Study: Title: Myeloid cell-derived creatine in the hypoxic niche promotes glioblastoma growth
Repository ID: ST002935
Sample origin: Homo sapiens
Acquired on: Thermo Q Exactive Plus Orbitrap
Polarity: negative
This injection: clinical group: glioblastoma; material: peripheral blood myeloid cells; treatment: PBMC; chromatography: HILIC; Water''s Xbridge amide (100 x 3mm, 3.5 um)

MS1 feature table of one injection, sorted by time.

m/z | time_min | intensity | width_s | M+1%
142.9173 | 5.25 | 1.8e5 | 17 | -
194.9059 | 5.25 | 4.0e4 | 40 | -
138.8754 | 5.25 | 3.7e4 | 19 | -
145.0871 | 5.25 | 2.8e4 | 56 | -
286.9779 | 5.25 | 2.1e4 | 17 | -
61.0051 | 5.25 | 1.5e4 | 62 | -
119.0497 | 5.29 | 4.7e4 | 77 | -
418.0181 | 5.29 | 3.5e4 | 52 | -
99.0079 | 5.29 | 2.3e4 | 41 | -
99.0199 | 5.32 | 3.4e4 | 112 | -
176.8174 | 5.32 | 3.4e4 | 21 | -
112.8960 | 5.32 | 2.1e4 | 19 | -
196.9944 | 5.32 | 2.1e4 | 19 | -
119.0306 | 5.35 | 2.3e5 | 29 | -
578.3482 | 5.35 | 3.9e4 | 8 | -
223.0824 | 5.35 | 2.1e4 | 51 | -
60.0048 | 5.35 | 2.1e4 | 17 | -
130.0417 | 5.35 | 1.4e4 | 35 | -
157.0870 | 5.38 | 6.2e4 | 73 | -
288.9090 | 5.38 | 4.3e4 | 87 | -
217.0114 | 5.38 | 2.5e4 | 89 | -
157.0437 | 5.38 | 2.4e4 | 128 | -
297.1534 | 5.42 | 2.3e4 | 33 | -
168.8364 | 5.42 | 2.0e4 | 29 | -
141.0223 | 5.45 | 3.9e4 | 14 | -
220.9960 | 5.45 | 2.2e4 | 31 | -
242.1760 | 5.45 | 1.9e4 | 19 | -
119.0818 | 5.48 | 3.3e4 | 52 | -
192.9674 | 5.48 | 2.2e4 | 10 | -
209.9343 | 5.51 | 4.0e4 | 98 | -
252.9787 | 5.51 | 4.0e4 | 39 | -
325.1847 | 5.55 | 3.5e4 | 83 | -
146.0248 | 5.55 | 3.3e4 | 89 | -
173.0819 | 5.55 | 3.2e4 | 33 | -
136.9993 | 5.55 | 2.6e4 | 25 | -
156.9852 | 5.58 | 3.2e4 | 12 | -
121.9440 | 5.58 | 3.1e4 | 47 | -
320.9974 | 5.58 | 3.1e4 | 35 | -
146.0823 | 5.58 | 2.3e4 | 60 | -
159.9653 | 5.58 | 2.1e4 | 20 | -
269.2124 | 5.61 | 2.6e4 | 101 | -
222.0440 | 5.61 | 2.3e4 | 20 | -
122.0247 | 5.64 | 4.4e4 | 33 | -
448.3072 | 5.64 | 2.8e4 | 20 | -
120.0203 | 5.64 | 2.2e4 | 16 | -
130.0589 | 5.64 | 2.0e4 | 10 | -
312.9267 | 5.68 | 2.3e4 | 25 | -
83.0253 | 5.68 | 2.2e4 | 16 | -
281.1511 | 5.68 | 2.2e4 | 12 | -
203.1040 | 5.68 | 1.5e4 | 16 | -
60.0198 | 5.71 | 6.5e4 | 8 | -
154.0371 | 5.71 | 5.7e4 | 97 | -
248.9734 | 5.71 | 4.9e4 | 102 | -
118.9895 | 5.71 | 4.1e4 | 21 | -
133.9918 | 5.71 | 3.3e4 | 14 | -
103.0035 | 5.71 | 2.5e4 | 39 | -
157.0618 | 5.71 | 2.3e4 | 17 | -
196.9845 | 5.71 | 2.0e4 | 21 | -
119.0181 | 5.74 | 1.6e5 | 14 | -
119.0420 | 5.74 | 6.6e4 | 155 | -
89.9960 | 5.74 | 2.5e4 | 25 | -
230.9234 | 5.74 | 2.1e4 | 23 | -
209.0456 | 5.77 | 9.7e4 | 15 | -
118.8992 | 5.77 | 4.5e4 | 75 | -
242.1763 | 5.77 | 2.0e4 | 14 | -
119.0497 | 5.81 | 3.8e4 | 51 | -
96.9219 | 5.81 | 3.0e4 | 55 | -
181.0350 | 5.81 | 2.5e4 | 59 | -
135.8947 | 5.81 | 1.5e4 | 8 | -
118.8975 | 5.84 | 7.6e4 | 16 | -
239.0675 | 5.84 | 4.8e4 | 45 | -
141.0111 | 5.84 | 3.9e4 | 49 | -
135.9209 | 5.84 | 3.2e4 | 31 | -
232.9250 | 5.84 | 2.8e4 | 31 | -
194.9887 | 5.84 | 2.6e4 | 27 | -
136.0404 | 5.84 | 2.4e4 | 35 | -
100.0403 | 5.84 | 1.7e4 | 27 | -
60.0199 | 5.87 | 5.5e4 | 8 | -
118.9883 | 5.87 | 3.7e4 | 27 | -
181.0719 | 5.87 | 3.0e4 | 17 | -
120.0349 | 5.90 | 4.4e4 | 81 | -
120.0566 | 5.90 | 2.4e4 | 95 | -
99.0086 | 5.94 | 1.3e5 | 8 | -
136.8630 | 5.94 | 3.9e4 | 53 | -
191.1080 | 5.94 | 3.8e4 | 45 | -
119.0442 | 5.94 | 3.2e4 | 107 | -
328.9010 | 5.94 | 3.0e4 | 35 | -
119.0306 | 5.97 | 2.2e5 | 33 | -
236.0049 | 5.97 | 9.3e4 | 51 | -
169.0119 | 5.97 | 3.5e4 | 16 | -
86.0000 | 5.97 | 3.1e4 | 23 | -
119.0313 | 6.00 | 1.8e5 | 18 | -
254.0155 | 6.00 | 1.6e5 | 26 | -
111.0087 | 6.00 | 1.4e5 | 28 | -
233.0303 | 6.00 | 1.1e5 | 45 | -
228.0092 | 6.00 | 6.8e4 | 20 | -
179.0562 | 6.00 | 6.1e4 | 95 | -
133.0507 | 6.00 | 3.8e4 | 24 | -
279.0363 | 6.00 | 3.5e4 | 8 | -
112.0537 | 6.00 | 2.6e4 | 20 | -
226.0125 | 6.04 | 2.7e5 | 24 | -
131.0714 | 6.04 | 9.0e4 | 18 | -
112.9880 | 6.04 | 7.9e4 | 24 | -
122.0245 | 6.04 | 5.2e4 | 14 | -
190.0359 | 6.04 | 5.2e4 | 16 | -
112.8959 | 6.04 | 2.7e4 | 10 | -
241.2175 | 6.04 | 2.5e4 | 14 | -
276.0363 | 6.07 | 1.3e5 | 12 | -
85.0298 | 6.07 | 8.8e4 | 31 | -
258.0259 | 6.07 | 6.0e4 | 12 | -
159.1028 | 6.07 | 4.1e4 | 37 | -
245.0071 | 6.07 | 4.0e4 | 28 | -
155.0463 | 6.07 | 2.6e4 | 43 | -
84.0094 | 6.10 | 2.9e5 | 28 | -
156.9856 | 6.10 | 4.0e4 | 12 | -
125.0433 | 6.10 | 2.1e4 | 24 | -
151.0612 | 6.13 | 2.3e5 | 16 | -
119.0493 | 6.13 | 4.1e4 | 44 | -
125.0245 | 6.13 | 3.1e4 | 33 | -
159.0664 | 6.13 | 3.0e4 | 59 | -
129.0194 | 6.17 | 1.5e5 | 47 | -
131.0350 | 6.17 | 1.5e5 | 20 | -
148.0616 | 6.17 | 7.6e4 | 22 | -
202.0262 | 6.17 | 5.3e4 | 77 | -
122.0246 | 6.17 | 5.1e4 | 28 | -
467.3017 | 6.17 | 4.7e4 | 10 | -
119.0206 | 6.17 | 3.3e4 | 39 | -
185.1183 | 6.17 | 2.5e4 | 22 | -
118.8988 | 6.20 | 7.8e4 | 24 | -
184.0382 | 6.20 | 5.3e4 | 12 | -
113.0267 | 6.20 | 3.4e4 | 75 | -
220.9961 | 6.20 | 2.9e4 | 57 | -
127.0402 | 6.20 | 2.5e4 | 32 | -
269.2488 | 6.20 | 1.9e4 | 16 | -
221.0667 | 6.23 | 5.0e4 | 77 | -
407.2809 | 6.23 | 4.2e4 | 14 | -
119.0817 | 6.23 | 3.5e4 | 34 | -
198.9756 | 6.23 | 3.3e4 | 61 | -
144.0303 | 6.23 | 2.1e4 | 12 | -
119.0708 | 6.27 | 1.0e5 | 39 | -
89.0234 | 6.27 | 4.1e4 | 43 | -
110.0359 | 6.27 | 3.7e4 | 92 | -
87.0202 | 6.27 | 2.3e4 | 20 | -
145.0617 | 6.27 | 2.0e4 | 14 | -
138.0562 | 6.27 | 1.8e4 | 14 | -
156.9979 | 6.30 | 1.3e5 | 102 | -
195.0875 | 6.30 | 9.4e4 | 20 | -
232.9791 | 6.30 | 5.3e4 | 24 | -
143.0714 | 6.30 | 4.6e4 | 53 | -
171.0664 | 6.30 | 3.2e4 | 129 | -
156.9379 | 6.30 | 2.8e4 | 191 | -
140.9719 | 6.30 | 2.6e4 | 55 | -
398.0324 | 6.30 | 2.3e4 | 32 | -
330.9562 | 6.33 | 2.0e4 | 14 | -
180.0878 | 6.36 | 7.1e4 | 63 | -
115.0594 | 6.36 | 6.9e4 | 63 | -
157.0440 | 6.36 | 2.8e4 | 22 | -
305.0231 | 6.36 | 2.3e4 | 26 | -
72.0092 | 6.36 | 2.2e4 | 26 | -
172.9580 | 6.40 | 1.3e5 | 36 | -
191.0563 | 6.40 | 7.7e4 | 28 | -
138.0391 | 6.40 | 3.1e4 | 12 | -
325.1849 | 6.40 | 2.8e4 | 12 | -
140.9862 | 6.40 | 2.7e4 | 34 | -
151.0515 | 6.40 | 2.6e4 | 38 | -
252.9787 | 6.40 | 2.3e4 | 36 | -
119.0305 | 6.43 | 2.1e5 | 26 | -
238.9941 | 6.43 | 1.8e5 | 38 | -
141.0202 | 6.43 | 1.8e5 | 12 | -
117.0558 | 6.43 | 1.3e5 | 20 | -
60.0192 | 6.43 | 1.2e5 | 22 | -
102.0559 | 6.43 | 9.1e4 | 94 | -
435.2699 | 6.43 | 6.3e4 | 16 | -
94.9806 | 6.43 | 5.9e4 | 79 | -
156.9841 | 6.43 | 5.8e4 | 84 | -
91.0506 | 6.43 | 5.8e4 | 83 | -
91.0311 | 6.43 | 4.9e4 | 24 | -
352.9455 | 6.43 | 4.1e4 | 140 | -
320.9976 | 6.43 | 3.8e4 | 32 | -
312.9268 | 6.43 | 3.6e4 | 38 | -
135.9210 | 6.43 | 3.3e4 | 36 | -
445.1874 | 6.43 | 3.2e4 | 63 | -
136.0405 | 6.43 | 2.8e4 | 8 | -
202.9877 | 6.43 | 2.5e4 | 14 | -
412.9577 | 6.43 | 2.5e4 | 28 | -
146.0249 | 6.43 | 2.4e4 | 12 | -
196.0252 | 6.43 | 2.1e4 | 16 | -
93.3478 | 6.43 | 1.6e4 | 20 | -
127.0013 | 6.46 | 1.8e5 | 55 | -
223.0201 | 6.46 | 1.5e5 | 36 | -
141.0113 | 6.46 | 6.9e4 | 38 | -
299.0063 | 6.46 | 6.7e4 | 16 | -
203.0232 | 6.46 | 5.4e4 | 67 | -
99.0062 | 6.46 | 4.9e4 | 22 | -
91.0300 | 6.46 | 4.5e4 | 67 | -
112.0234 | 6.46 | 4.3e4 | 43 | -
141.0619 | 6.46 | 3.1e4 | 69 | -
103.0036 | 6.46 | 2.8e4 | 30 | -
196.9944 | 6.46 | 2.5e4 | 26 | -
111.9472 | 6.46 | 2.4e4 | 16 | -
214.9495 | 6.46 | 2.1e4 | 28 | -
141.0226 | 6.50 | 6.9e4 | 30 | -
336.9711 | 6.50 | 6.1e4 | 24 | -
118.9895 | 6.50 | 3.1e4 | 30 | -
164.0718 | 6.53 | 1.0e5 | 73 | -
314.9804 | 6.53 | 8.5e4 | 69 | -
60.0199 | 6.53 | 7.7e4 | 18 | -
146.0823 | 6.53 | 4.2e4 | 28 | -
118.9889 | 6.53 | 3.7e4 | 43 | -
118.0300 | 6.53 | 3.5e4 | 22 | -
132.8679 | 6.56 | 1.2e5 | 73 | -
143.0212 | 6.56 | 7.9e4 | 53 | -
175.0014 | 6.60 | 2.9e5 | 12 | -
135.8948 | 6.60 | 1.7e5 | 10 | -
99.0086 | 6.60 | 1.4e5 | 28 | -
191.0199 | 6.60 | 1.3e5 | 16 | -
137.8920 | 6.60 | 1.1e5 | 6 | -
132.9003 | 6.60 | 1.1e5 | 6 | -
177.0406 | 6.60 | 5.8e4 | 45 | -
166.0181 | 6.60 | 4.9e4 | 12 | -
258.7643 | 6.60 | 4.7e4 | 12 | -
119.0205 | 6.60 | 4.4e4 | 39 | -
121.0415 | 6.60 | 2.9e4 | 16 | -
181.0720 | 6.60 | 2.8e4 | 16 | -
119.0535 | 6.60 | 2.5e4 | 10 | -
135.9711 | 6.60 | 2.5e4 | 16 | -
96.9873 | 6.63 | 2.4e5 | 6 | -
192.9587 | 6.63 | 1.5e5 | 20 | -
182.8346 | 6.63 | 1.1e5 | 12 | -
119.0003 | 6.63 | 1.1e5 | 20 | -
166.8607 | 6.63 | 1.0e5 | 8 | -
119.1717 | 6.63 | 8.3e4 | 24 | -
168.8577 | 6.63 | 7.5e4 | 12 | -
194.9059 | 6.63 | 7.4e4 | 10 | -
286.9120 | 6.63 | 7.0e4 | 16 | -
176.9811 | 6.63 | 4.4e4 | 10 | -
134.8836 | 6.63 | 3.3e4 | 12 | -
220.7994 | 6.63 | 3.2e4 | 12 | -
120.0566 | 6.63 | 2.5e4 | 26 | -
60.0046 | 6.63 | 2.1e4 | 142 | -
210.9317 | 6.66 | 2.9e5 | 14 | -
209.9344 | 6.66 | 7.4e4 | 14 | -
178.9782 | 6.66 | 2.3e4 | 22 | -
232.9248 | 6.66 | 2.2e4 | 22 | -
146.8669 | 6.69 | 2.5e5 | 38 | -
112.8959 | 6.69 | 2.1e5 | 40 | -
276.9318 | 6.69 | 3.9e4 | 30 | -
258.9212 | 6.69 | 3.2e4 | 16 | -
144.8698 | 6.73 | 2.9e5 | 36 | -
330.9193 | 6.73 | 1.5e5 | 14 | 30
252.9417 | 6.73 | 1.1e5 | 20 | -
148.8638 | 6.73 | 8.3e4 | 36 | -
131.9569 | 6.73 | 4.7e4 | 42 | -
253.9419 | 6.76 | 2.3e4 | 16 | -
120.0412 | 6.76 | 2.2e4 | 18 | -
160.8421 | 6.79 | 9.1e4 | 8 | -
94.9871 | 6.79 | 4.8e4 | 12 | -
458.9964 | 6.79 | 3.0e4 | 16 | -
146.8758 | 6.83 | 5.0e4 | 36 | -
161.9053 | 6.83 | 1.7e4 | 10 | -
696.6688 | 6.86 | 9.3e4 | 16 | -
96.9945 | 6.86 | 4.1e4 | 24 | -
198.9545 | 6.89 | 5.9e4 | 38 | -
128.0740 | 6.89 | 4.0e4 | 10 | -
254.9389 | 6.89 | 3.9e4 | 34 | -
302.0666 | 6.89 | 3.6e4 | 20 | -
200.9317 | 6.89 | 2.5e4 | 14 | -
108.9198 | 6.92 | 1.8e5 | 22 | -
106.9227 | 6.92 | 1.4e5 | 22 | -
84.0094 | 6.92 | 1.2e5 | 30 | -
482.6545 | 6.92 | 7.7e4 | 14 | -
110.9169 | 6.92 | 7.4e4 | 18 | -
839.3457 | 6.92 | 6.5e4 | 14 | -
413.9811 | 6.92 | 6.3e4 | 14 | -
466.9840 | 6.92 | 5.9e4 | 20 | -
459.9945 | 6.92 | 5.7e4 | 14 | -
730.0065 | 6.92 | 5.7e4 | 14 | -
732.0041 | 6.92 | 5.5e4 | 14 | -
553.9932 | 6.92 | 5.2e4 | 18 | -
146.9671 | 6.92 | 5.2e4 | 16 | -
447.9845 | 6.92 | 4.7e4 | 12 | -
366.4500 | 6.92 | 4.2e4 | 18 | -
692.0091 | 6.92 | 4.0e4 | 14 | -
429.6515 | 6.92 | 3.9e4 | 18 | -
274.4829 | 6.92 | 2.8e4 | 14 | -
606.3294 | 6.92 | 2.7e4 | 20 | -
248.9795 | 6.96 | 2.9e5 | 18 | -
461.9908 | 6.96 | 2.1e5 | 18 | -
694.6717 | 6.96 | 1.1e5 | 16 | -
391.9784 | 6.96 | 7.5e4 | 22 | -
518.6558 | 6.96 | 7.4e4 | 12 | 60
551.3279 | 6.96 | 7.2e4 | 12 | -
446.6538 | 6.96 | 5.9e4 | 16 | -
641.0012 | 6.96 | 5.4e4 | 16 | -
433.4931 | 6.96 | 5.3e4 | 16 | -
729.3409 | 6.96 | 5.3e4 | 14 | -
604.9990 | 6.96 | 4.4e4 | 16 | -
120.0294 | 6.96 | 4.0e4 | 14 | -
95.0881 | 6.96 | 3.8e4 | 26 | -
837.5149 | 6.96 | 3.7e4 | 20 | -
728.6756 | 6.96 | 3.4e4 | 16 | -
675.6741 | 6.96 | 3.3e4 | 8 | -
545.4899 | 6.96 | 2.9e4 | 16 | -
677.0040 | 6.96 | 2.8e4 | 20 | -
341.9452 | 6.96 | 2.5e4 | 12 | -
354.9864 | 6.99 | 3.0e5 | 18 | -
330.4817 | 6.99 | 2.7e5 | 18 | -
383.4851 | 6.99 | 2.6e5 | 14 | -
250.9765 | 6.99 | 1.6e5 | 18 | -
128.0314 | 6.99 | 1.6e5 | 22 | -
437.4867 | 6.99 | 1.5e5 | 14 | -
499.6562 | 6.99 | 1.5e5 | 16 | -
500.3218 | 6.99 | 1.3e5 | 18 | -
445.3222 | 6.99 | 1.2e5 | 12 | -
302.9813 | 6.99 | 1.1e5 | 16 | -
353.9879 | 6.99 | 1.1e5 | 18 | -
127.9435 | 6.99 | 1.1e5 | 22 | -
426.9888 | 6.99 | 1.0e5 | 16 | -
426.3234 | 6.99 | 9.9e4 | 12 | -
836.0168 | 6.99 | 9.3e4 | 14 | -
553.3237 | 6.99 | 8.3e4 | 10 | -
130.0082 | 6.99 | 7.3e4 | 22 | -
277.4785 | 6.99 | 7.3e4 | 16 | -
543.4926 | 6.99 | 6.7e4 | 12 | -
406.9912 | 6.99 | 6.4e4 | 16 | -
766.6777 | 6.99 | 5.9e4 | 10 | -
174.0408 | 6.99 | 5.8e4 | 18 | -
252.9737 | 6.99 | 5.7e4 | 18 | -
352.9895 | 6.99 | 5.6e4 | 14 | -
444.6569 | 6.99 | 5.5e4 | 16 | -
641.6682 | 6.99 | 5.5e4 | 18 | -
501.6544 | 6.99 | 4.7e4 | 14 | -
570.3288 | 6.99 | 4.7e4 | 10 | -
117.0387 | 6.99 | 4.2e4 | 38 | -
178.0278 | 6.99 | 4.0e4 | 16 | -
749.0092 | 6.99 | 4.0e4 | 18 | -
554.6577 | 6.99 | 3.9e4 | 8 | -
359.9794 | 6.99 | 3.9e4 | 14 | -
197.0223 | 6.99 | 3.9e4 | 26 | -
765.3461 | 6.99 | 3.6e4 | 14 | -
110.9855 | 6.99 | 3.5e4 | 20 | -
486.4962 | 6.99 | 3.2e4 | 8 | -
679.0028 | 6.99 | 3.2e4 | 12 | -
258.9756 | 6.99 | 2.3e4 | 20 | -
328.4846 | 7.02 | 2.8e5 | 20 | -
648.7417 | 7.02 | 2.5e5 | 8 | -
303.9799 | 7.02 | 2.5e5 | 18 | -
436.4882 | 7.02 | 2.4e5 | 14 | -
382.4864 | 7.02 | 2.2e5 | 18 | -
463.9881 | 7.02 | 2.1e5 | 16 | -
407.9901 | 7.02 | 2.1e5 | 16 | -
327.4861 | 7.02 | 2.1e5 | 16 | -
357.9819 | 7.02 | 2.0e5 | 18 | -
515.9927 | 7.02 | 2.0e5 | 16 | 43
410.9853 | 7.02 | 2.0e5 | 10 | -
460.9929 | 7.02 | 2.0e5 | 14 | -
145.0507 | 7.02 | 1.8e5 | 24 | -
411.9837 | 7.02 | 1.8e5 | 14 | -
435.4894 | 7.02 | 1.8e5 | 16 | -
381.4879 | 7.02 | 1.7e5 | 12 | -
246.9824 | 7.02 | 1.7e5 | 18 | -
489.4913 | 7.02 | 1.7e5 | 18 | -
299.9859 | 7.02 | 1.6e5 | 20 | -
695.3379 | 7.02 | 1.5e5 | 8 | -
836.6836 | 7.02 | 1.4e5 | 6 | -
427.6541 | 7.02 | 1.3e5 | 12 | -
434.4912 | 7.02 | 1.3e5 | 14 | -
91.9669 | 7.02 | 1.3e5 | 22 | -
694.0053 | 7.02 | 1.2e5 | 14 | -
551.9929 | 7.02 | 1.2e5 | 8 | -
428.3200 | 7.02 | 1.2e5 | 12 | -
838.0141 | 7.02 | 1.2e5 | 10 | -
480.6575 | 7.02 | 1.1e5 | 10 | -
438.4853 | 7.02 | 1.0e5 | 14 | 48
463.6557 | 7.02 | 1.0e5 | 10 | -
445.9880 | 7.02 | 9.5e4 | 12 | -
837.0158 | 7.02 | 9.5e4 | 12 | -
840.0111 | 7.02 | 9.3e4 | 10 | -
199.9703 | 7.02 | 9.0e4 | 20 | -
693.3408 | 7.02 | 8.9e4 | 10 | -
461.6582 | 7.02 | 8.7e4 | 10 | -
127.9963 | 7.02 | 8.4e4 | 16 | -
492.4868 | 7.02 | 8.0e4 | 12 | -
514.9940 | 7.02 | 7.8e4 | 12 | 99
660.0009 | 7.02 | 7.7e4 | 18 | -
409.3213 | 7.02 | 7.6e4 | 20 | -
660.6652 | 7.02 | 7.4e4 | 14 | -
659.3346 | 7.02 | 7.4e4 | 10 | -
462.3241 | 7.02 | 7.4e4 | 14 | -
408.6557 | 7.02 | 7.4e4 | 12 | -
568.9977 | 7.02 | 7.1e4 | 8 | 58
513.9958 | 7.02 | 6.7e4 | 14 | -
519.9872 | 7.02 | 6.2e4 | 12 | -
443.3258 | 7.02 | 5.6e4 | 10 | -
767.3418 | 7.02 | 5.5e4 | 16 | -
192.0668 | 7.02 | 5.5e4 | 32 | -
493.4855 | 7.02 | 5.2e4 | 16 | -
697.3337 | 7.02 | 5.1e4 | 10 | -
541.4953 | 7.02 | 5.0e4 | 14 | -
658.0033 | 7.02 | 5.0e4 | 16 | -
